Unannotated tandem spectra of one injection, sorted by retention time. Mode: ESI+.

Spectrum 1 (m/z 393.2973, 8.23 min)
strong (>30%): 123.0434
medium (5-30%): 137.0569 124.0459 111.0374 163.0814
weak (<5%): 185.1296 361.2760 138.0393 149.0189 120.0822 205.1947 105.0559 82.0734 119.0822 176.0726

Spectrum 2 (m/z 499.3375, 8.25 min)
strong (>30%): 499.3370
medium (5-30%): 184.0756
weak (<5%): 146.0607 250.1270 140.0683 184.0464 297.1929 383.1647 177.1680 116.0564 146.1042 308.0594 102.9339 334.1784 219.1368

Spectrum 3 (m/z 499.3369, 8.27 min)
strong (>30%): 499.3357
medium (5-30%): 481.3347
weak (<5%): 136.0585 161.0956 232.9884 425.3222 497.3075 483.2815 152.0485 205.1236 308.0739 484.3454

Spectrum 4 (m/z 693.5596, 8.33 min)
strong (>30%): 337.2696 379.2802
medium (5-30%): 338.2724 380.2846
weak (<5%): 381.2894 339.2807

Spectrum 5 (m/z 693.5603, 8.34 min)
strong (>30%): 337.2686 379.2794
medium (5-30%): 338.2731 380.2820
weak (<5%): 339.2784

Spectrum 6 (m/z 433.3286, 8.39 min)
strong (>30%): 137.0573 177.0892
medium (5-30%): 191.1017 138.0657 163.0730 177.0591 178.0927 105.0687 150.0592 121.0894 167.1411 175.0738 147.1173
weak (<5%): 199.0720 213.1252 263.1991 205.1598 189.1708 403.2707 151.0706

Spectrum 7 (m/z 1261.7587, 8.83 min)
strong (>30%): 366.1363
medium (5-30%): 204.0856 367.1412 186.0783
weak (<5%): 205.0869 138.0563 368.1353 572.5207 187.0820

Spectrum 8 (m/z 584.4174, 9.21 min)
strong (>30%): 299.1360 145.0998 221.1513 119.0850 165.0898 133.0992 203.1415 157.0997 159.1151
medium (5-30%): 185.1286 352.2359 197.1319 107.0832 105.0685 504.3645 175.1480 173.1303 187.1458 209.1324 143.0837 171.1163 183.1145 404.3040 505.3563 300.1417 93.0701 235.1476 299.1961

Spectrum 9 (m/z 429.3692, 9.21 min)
strong (>30%): 165.0892
medium (5-30%): 137.0954 205.1229 166.0935
weak (<5%): 163.0696 119.0844 135.0795 177.0903 177.1280 163.1097 138.0979 122.0706 191.1008 176.1250 161.0938 165.0240 164.0792 151.1104

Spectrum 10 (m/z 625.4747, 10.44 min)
strong (>30%): 622.0267 623.0322
medium (5-30%): 539.9984 477.9954 393.9745 558.0074 164.9227 201.9510 266.2477 331.9561 417.9587 625.4744 559.0242 621.9015 621.9481 288.9938
weak (<5%): 354.8068

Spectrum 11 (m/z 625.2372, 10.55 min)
strong (>30%): 622.0279 457.3283 623.0256
medium (5-30%): 623.4569 458.3283 109.0846 267.9475 104.9881 478.0034 607.5112 168.0975

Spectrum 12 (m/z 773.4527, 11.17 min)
strong (>30%): 637.4781 638.4741
medium (5-30%): 218.9155 639.4877 216.9127 233.1669 256.8203 158.9651 206.9003 222.8732 266.8478 357.2260 485.3618 258.8125 350.2387 771.6000 196.8598 348.2168 637.3553 198.8636 272.7931 80.9501 226.9562 203.1202 264.8464 571.2054 132.9921 335.2558

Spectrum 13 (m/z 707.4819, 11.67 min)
strong (>30%): 639.4880 640.4939
medium (5-30%): 337.2713 641.5120 187.1268 626.9520 642.4942 231.0798
weak (<5%): 221.0759 204.0706

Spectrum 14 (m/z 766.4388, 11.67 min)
strong (>30%): 639.4938 640.4999
medium (5-30%): 764.1970 764.5348 764.8383 737.5138 244.1639 563.3777 621.4227 389.2490 447.2844 505.3351 641.5017 524.8427 639.4059 642.4853 496.3147 381.2585 583.3964 525.3357 679.4389 709.5409 273.1742 322.2076 429.2781 438.8118 504.2654 709.4173

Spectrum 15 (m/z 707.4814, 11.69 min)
strong (>30%): 639.4927 640.4982
medium (5-30%): 641.5050 90.9756 359.2478 303.2173
weak (<5%): 337.2733 123.1185 607.3856 338.2746 294.9525 640.4117 304.2330 642.5057 637.4785 640.3151 208.9673 593.1647 593.5333 639.3545 360.2583

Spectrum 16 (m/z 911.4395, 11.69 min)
strong (>30%): 226.9506
medium (5-30%): 294.9327 639.4824 158.9600 640.5099 90.9751
weak (<5%): 174.9955 124.0769

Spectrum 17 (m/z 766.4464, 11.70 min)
strong (>30%): 639.4883 640.4927
medium (5-30%): 101.0687 186.1239 409.7697 639.4227 641.5078 115.0735 359.2498 467.3077 467.8098 117.0893 342.1862
weak (<5%): 430.2657 582.8571 764.2066 175.1311 389.2680 351.7251 448.2904 447.2833 642.4719 505.3270 439.2962 709.5078 679.4529 764.1499 640.3979

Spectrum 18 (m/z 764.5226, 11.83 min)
strong (>30%): 101.0691 639.4941 640.4938
medium (5-30%): 197.1081 389.2467 186.1239 371.2374 621.4224 641.4966 467.3012 679.4578 215.1473 175.1254 738.4980 331.2228 380.2399 438.2808 115.0765 467.8059 525.3451 267.1618 158.9616 447.2847 177.1198 409.7596 159.1415 761.5765 247.8267

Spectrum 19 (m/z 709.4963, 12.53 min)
strong (>30%): 641.5047 642.5088
medium (5-30%): 643.5092 233.1733 266.9849
weak (<5%): 137.0966

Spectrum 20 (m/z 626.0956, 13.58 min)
strong (>30%): 623.0297 624.0318
medium (5-30%): 622.0283 622.9547
weak (<5%): 210.9627 309.9608 150.0708 249.1226

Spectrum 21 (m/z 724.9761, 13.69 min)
strong (>30%): 701.9614 683.9567
medium (5-30%): 711.9440 702.9590 703.9586 120.0787 684.9536 724.9780 713.9546 685.9313 689.7604 583.0223 683.8752 685.9740 705.9735 220.0195 295.0811 451.2594 582.0026 704.9659 158.9628 136.0759 174.9936 592.2772 694.3163 323.9111 580.6741 417.1398

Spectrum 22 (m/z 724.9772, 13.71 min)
strong (>30%): 701.9636 703.9600
medium (5-30%): 683.9630 685.9533 711.9672 713.9692 681.9734 547.2482 266.9131 121.9688 442.9282 425.1801 566.9059 536.6807 129.1006 582.0040 499.0098 619.9390 69.9772 513.7586 159.0912 648.6425 575.9191

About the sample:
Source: Mus musculus
MS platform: maXis
Preparation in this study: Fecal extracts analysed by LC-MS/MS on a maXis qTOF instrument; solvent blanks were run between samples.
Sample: method: maXis qTOF, LC-MS/MS; treatment: antibiotics (ampicillin, vancomycin, neomycin, metronidazole) and bile acid gavage; material: feces; time: before antibiotics
Dataset: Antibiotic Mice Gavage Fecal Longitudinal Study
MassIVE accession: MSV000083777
